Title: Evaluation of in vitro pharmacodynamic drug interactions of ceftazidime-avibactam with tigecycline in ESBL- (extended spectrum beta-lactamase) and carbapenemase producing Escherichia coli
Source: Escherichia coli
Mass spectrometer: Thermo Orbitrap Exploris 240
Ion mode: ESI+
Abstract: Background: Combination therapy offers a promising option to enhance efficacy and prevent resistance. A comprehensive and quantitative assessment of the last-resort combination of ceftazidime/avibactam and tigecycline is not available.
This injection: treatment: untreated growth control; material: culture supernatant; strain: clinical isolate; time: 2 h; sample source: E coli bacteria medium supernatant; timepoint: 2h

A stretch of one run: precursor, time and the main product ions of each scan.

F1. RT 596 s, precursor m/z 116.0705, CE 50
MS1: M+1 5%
70.0650 <100%>
116.0706 <22%>

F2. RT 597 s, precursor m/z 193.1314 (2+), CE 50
60.0557 <5%>
70.0650 <100%>
86.0963 <15%>
175.1192 <13%>
228.4178 <25%>
288.2039 <10%>

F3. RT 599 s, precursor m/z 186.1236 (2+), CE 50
60.0556 <6%>
70.0650 <100%>
72.0807 <21%>
116.0706 <5%>
158.0924 <4%>
175.1190 <14%>
228.4173 <9%>
274.1871 <8%>

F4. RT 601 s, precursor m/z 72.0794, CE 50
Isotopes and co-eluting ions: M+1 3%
55.0542 <100%>
57.0572 <14%>
72.0807 <90%>

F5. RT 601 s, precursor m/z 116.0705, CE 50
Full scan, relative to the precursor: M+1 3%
70.0650 <100%>
116.0705 <22%>

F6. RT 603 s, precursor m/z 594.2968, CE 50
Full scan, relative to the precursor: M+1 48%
67.9198 <52%>
70.0651 <100%>
72.0807 <69%>
219.0789 <83%>
541.0724 <54%>

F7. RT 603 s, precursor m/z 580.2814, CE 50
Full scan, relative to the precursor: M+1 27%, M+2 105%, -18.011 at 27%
72.0807 <100%>
159.1127 <68%>
182.9970 <57%>
187.1086 <65%>
223.8876 <50%>
278.2933 <54%>
285.1936 <56%>

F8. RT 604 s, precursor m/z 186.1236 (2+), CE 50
54.0941 <5%>
62.9363 <6%>
70.0650 <100%>
72.0809 <20%>
72.2625 <6%>
83.4590 <5%>
85.0401 <5%>
92.6811 <5%>
114.8750 <5%>
140.1435 <7%>
169.0964 <6%>
175.1186 <14%>
177.9053 <5%>
228.4174 <48%>
274.1879 <11%>

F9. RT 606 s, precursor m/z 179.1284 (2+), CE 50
70.0650 <100%>
84.0808 <31%>
86.0964 <23%>
129.1022 <5%>
130.0861 <13%>
147.1128 <12%>
228.4183 <13%>

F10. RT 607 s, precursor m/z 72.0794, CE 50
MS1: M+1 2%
55.0542 <100%>
57.0573 <14%>
72.0807 <98%>

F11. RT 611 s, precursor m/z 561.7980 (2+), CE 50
127.0867 <43%>
143.1182 <74%>
152.4398 <20%>
171.0762 <24%>
186.9341 <23%>
187.1074 <50%>
228.3989 <38%>
228.4303 <100%>
851.4703 <28%>
868.7968 <20%>
952.4845 <36%>

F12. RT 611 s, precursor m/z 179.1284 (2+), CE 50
70.0650 <100%>
84.0807 <31%>
86.0964 <21%>
129.1026 <5%>
130.0864 <16%>
147.1123 <14%>

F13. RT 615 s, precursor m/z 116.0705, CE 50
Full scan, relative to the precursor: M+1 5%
70.0651 <100%>
116.0705 <21%>

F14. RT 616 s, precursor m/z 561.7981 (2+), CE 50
127.0871 <26%>
128.4954 <15%>
143.1184 <28%>
149.5607 <13%>
187.1090 <27%>
204.7048 <13%>
228.3956 <29%>
228.4270 <100%>
453.9724 <15%>
573.0471 <15%>
851.4758 <17%>
952.4652 <18%>

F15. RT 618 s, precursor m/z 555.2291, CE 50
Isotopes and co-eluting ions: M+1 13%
59.5115 <12%>
65.3713 <13%>
70.0649 <33%>
80.0746 <12%>
81.7012 <15%>
228.4234 <100%>
239.6725 <12%>
252.3924 <15%>
457.4559 <12%>

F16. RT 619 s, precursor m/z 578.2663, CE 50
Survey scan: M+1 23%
70.0650 <100%>
245.1137 <33%>
332.1158 <10%>
560.9664 <11%>

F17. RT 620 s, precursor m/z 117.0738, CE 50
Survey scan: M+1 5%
70.0651 <29%>
71.0684 <100%>
117.0742 <22%>

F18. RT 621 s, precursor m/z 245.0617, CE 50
70.0651 <100%>

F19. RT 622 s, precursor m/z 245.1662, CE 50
70.0650 <100%>

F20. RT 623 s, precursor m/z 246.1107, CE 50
70.0650 <100%>
71.0683 <58%>

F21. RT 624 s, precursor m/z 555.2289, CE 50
70.0652 <22%>
72.2183 <12%>
80.6150 <9%>
96.5839 <10%>
228.4071 <100%>
228.4386 <23%>
286.8507 <12%>
400.5190 <10%>

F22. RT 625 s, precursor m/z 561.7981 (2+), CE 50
127.0870 <30%>
143.1177 <50%>
155.0809 <17%>
171.0787 <17%>
228.3626 <17%>
228.4158 <100%>
228.4622 <24%>
631.4338 <15%>
952.4937 <28%>
953.4952 <20%>

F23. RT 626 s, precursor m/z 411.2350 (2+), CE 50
95.6067 <24%>
127.0870 <86%>
155.0812 <62%>
178.9638 <22%>
187.1075 <63%>
197.1036 <46%>
228.4059 <100%>
228.4375 <42%>
550.3506 <44%>

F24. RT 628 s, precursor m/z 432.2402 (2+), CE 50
126.8867 <5%>
127.0865 <22%>
138.8540 <6%>
149.3746 <5%>
155.0816 <11%>
228.4174 <100%>
282.8040 <5%>
366.5981 <5%>
572.1771 <5%>
596.3168 <11%>

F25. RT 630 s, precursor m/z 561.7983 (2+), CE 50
127.0865 <7%>
143.1184 <15%>
222.2762 <6%>
228.3913 <8%>
228.4173 <100%>
250.8893 <6%>
851.4762 <9%>
952.4886 <6%>

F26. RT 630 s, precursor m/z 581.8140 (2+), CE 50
121.7548 <26%>
127.0870 <50%>
143.0815 <61%>
143.1180 <51%>
171.0769 <76%>
172.8195 <25%>
183.1494 <29%>
228.4035 <46%>
555.2928 <29%>
612.3099 <100%>
725.3991 <30%>

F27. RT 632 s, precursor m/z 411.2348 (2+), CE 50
89.1293 <10%>
94.3218 <8%>
94.8685 <9%>
121.3658 <8%>
127.0869 <14%>
141.8565 <8%>
155.0822 <10%>
196.5237 <9%>
228.4175 <100%>
229.1864 <9%>
298.4814 <10%>
384.5519 <10%>
459.4105 <10%>
707.2530 <8%>

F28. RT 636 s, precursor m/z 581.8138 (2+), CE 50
127.0866 <31%>
133.0181 <17%>
143.0823 <61%>
143.1176 <21%>
155.0811 <18%>
171.0765 <47%>
178.0777 <17%>
183.1492 <37%>
228.4269 <53%>
255.1454 <22%>
259.5815 <16%>
326.7828 <16%>
376.7268 <17%>
555.2941 <32%>
612.3087 <100%>
822.4596 <23%>
858.6919 <20%>
879.4785 <32%>

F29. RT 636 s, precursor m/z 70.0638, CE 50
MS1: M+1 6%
43.0541 <1%>
68.0495 <1%>
70.0650 <100%>

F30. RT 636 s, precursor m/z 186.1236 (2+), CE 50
60.0555 <4%>
70.0650 <100%>
72.0807 <19%>
116.0704 <6%>
175.1188 <13%>
228.4058 <6%>
274.1876 <9%>

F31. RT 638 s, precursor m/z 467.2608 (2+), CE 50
110.0716 <40%>
115.6362 <14%>
155.1179 <23%>
156.0767 <40%>
228.4176 <100%>
521.8524 <13%>

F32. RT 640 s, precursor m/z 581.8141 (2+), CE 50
143.0813 <15%>
148.5567 <12%>
171.0768 <25%>
228.4111 <100%>
301.1166 <11%>
411.3889 <11%>
417.8437 <12%>
433.6666 <12%>
612.3075 <17%>

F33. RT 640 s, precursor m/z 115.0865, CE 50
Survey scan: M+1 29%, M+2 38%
70.0651 <100%>
115.0867 <8%>

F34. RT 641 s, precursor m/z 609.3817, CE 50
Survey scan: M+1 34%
70.0651 <100%>
101.9077 <17%>
288.2025 <44%>
322.1866 <44%>
361.9249 <16%>

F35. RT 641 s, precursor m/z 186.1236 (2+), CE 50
60.0556 <5%>
70.0650 <100%>
72.0807 <19%>
116.0704 <5%>
175.1190 <14%>
274.1875 <11%>

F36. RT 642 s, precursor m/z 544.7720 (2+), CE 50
120.0808 <22%>
123.8926 <9%>
203.6506 <9%>
228.4177 <100%>
308.7786 <11%>
312.5005 <9%>
556.3821 <9%>
805.1890 <9%>

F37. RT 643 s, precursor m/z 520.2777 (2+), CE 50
129.1023 <100%>
162.4137 <8%>
228.3959 <20%>
228.4278 <82%>
245.1131 <37%>
356.9049 <8%>
582.2758 <8%>
629.0018 <9%>
839.1573 <10%>

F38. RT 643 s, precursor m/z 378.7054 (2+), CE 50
84.0808 <19%>
90.1548 <6%>
94.5684 <7%>
97.6432 <6%>
109.6044 <7%>
110.0714 <21%>
129.1022 <8%>
216.6001 <7%>
228.3935 <13%>
228.4244 <100%>
298.9018 <7%>

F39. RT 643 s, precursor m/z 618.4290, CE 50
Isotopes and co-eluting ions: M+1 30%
70.0653 <91%>
86.0964 <100%>
128.0704 <43%>
143.1176 <50%>
202.7956 <46%>
211.0053 <45%>
296.2606 <60%>
305.3371 <47%>

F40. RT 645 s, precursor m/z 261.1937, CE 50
56.0495 <4%>
84.0807 <100%>
85.0840 <65%>
129.1022 <4%>
244.1740 <5%>

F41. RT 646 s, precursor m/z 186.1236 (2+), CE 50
60.0555 <5%>
70.0650 <100%>
72.0807 <19%>
116.0706 <5%>
175.1189 <14%>
274.1874 <11%>

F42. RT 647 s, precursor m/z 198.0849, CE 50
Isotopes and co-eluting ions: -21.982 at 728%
84.0810 <100%>
87.1880 <69%>
153.1019 <85%>
198.0868 <99%>

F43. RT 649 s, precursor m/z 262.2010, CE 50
56.0495 <5%>
84.0807 <100%>
85.0840 <49%>
86.0877 <14%>

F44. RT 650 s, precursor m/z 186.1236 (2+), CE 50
60.0556 <5%>
70.0650 <100%>
72.0807 <18%>
116.0703 <5%>
175.1189 <14%>
274.1874 <13%>

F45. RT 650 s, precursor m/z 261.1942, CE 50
84.0807 <100%>
85.0840 <62%>
244.1732 <5%>

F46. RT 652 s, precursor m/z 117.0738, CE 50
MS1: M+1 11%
70.0650 <26%>
71.0684 <100%>
117.0739 <22%>

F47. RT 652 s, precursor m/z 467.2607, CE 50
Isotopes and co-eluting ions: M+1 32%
84.0808 <90%>
95.0608 <38%>
110.0715 <100%>
299.9602 <31%>
322.0514 <36%>

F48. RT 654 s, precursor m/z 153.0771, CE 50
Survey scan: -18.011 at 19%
59.0594 <7%>
88.0577 <100%>
106.0684 <12%>
135.0672 <8%>

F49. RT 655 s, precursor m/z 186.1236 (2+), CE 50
60.0554 <5%>
70.0650 <100%>
72.0807 <18%>
116.0706 <4%>
175.1189 <13%>
274.1875 <10%>

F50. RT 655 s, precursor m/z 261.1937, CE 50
84.0807 <100%>
85.0840 <62%>
129.1020 <4%>
244.1736 <5%>

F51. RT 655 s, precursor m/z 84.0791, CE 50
41.0385 <27%>
56.0494 <100%>
84.0806 <7%>

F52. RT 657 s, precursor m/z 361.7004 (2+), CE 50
84.0807 <57%>
86.0965 <24%>
101.0708 <9%>
129.1025 <36%>
130.0864 <19%>
132.8085 <9%>
141.1017 <13%>
147.1131 <17%>
187.1440 <25%>
222.3997 <8%>
228.3984 <54%>
228.4311 <100%>
487.0823 <9%>
554.3086 <17%>
625.3385 <10%>

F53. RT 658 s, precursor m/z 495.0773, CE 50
68.8886 <34%>
84.0445 <100%>
89.0605 <35%>
110.9767 <46%>
148.0607 <44%>
174.9926 <39%>
240.0176 <59%>
243.9345 <38%>
258.0294 <73%>
408.0240 <34%>

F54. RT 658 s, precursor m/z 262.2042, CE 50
84.0807 <100%>
85.0840 <48%>
86.0876 <12%>

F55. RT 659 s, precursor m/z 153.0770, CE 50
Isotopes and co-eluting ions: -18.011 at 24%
59.0596 <10%>
88.0577 <100%>
106.0684 <15%>
135.0665 <9%>

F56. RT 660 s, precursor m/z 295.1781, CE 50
84.0807 <100%>
85.0840 <44%>
129.1025 <5%>

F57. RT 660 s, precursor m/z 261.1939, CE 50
84.0807 <100%>
85.0840 <61%>
244.1739 <5%>

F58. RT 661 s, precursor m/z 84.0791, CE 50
41.0385 <29%>
56.0494 <100%>
84.0807 <26%>

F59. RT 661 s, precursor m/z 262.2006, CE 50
84.0807 <100%>
85.0840 <52%>
86.0875 <13%>
245.1756 <4%>

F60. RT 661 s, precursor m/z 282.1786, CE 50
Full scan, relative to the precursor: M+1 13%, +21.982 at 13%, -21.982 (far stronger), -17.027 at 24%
72.0967 <30%>
94.9552 <32%>
151.0843 <56%>
154.0841 <64%>
169.0952 <84%>
282.1809 <100%>

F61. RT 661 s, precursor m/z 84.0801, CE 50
41.0385 <24%>
56.0494 <100%>
84.0807 <33%>

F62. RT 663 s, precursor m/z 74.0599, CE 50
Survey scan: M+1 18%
45.8414 <7%>
56.0494 <99%>
57.0334 <52%>
74.0599 <100%>

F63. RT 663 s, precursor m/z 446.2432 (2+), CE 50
101.1075 <17%>
104.0530 <18%>
127.0864 <58%>
129.1028 <49%>
130.0680 <32%>
130.0869 <32%>
141.1022 <34%>
143.0813 <39%>
147.1131 <49%>
155.0804 <22%>
169.0971 <21%>
171.0763 <22%>
226.1524 <20%>
228.3909 <26%>
228.3979 <26%>
228.4367 <25%>
228.4497 <17%>
244.1655 <100%>
497.2771 <24%>
554.3037 <47%>
625.3461 <20%>
779.4167 <24%>
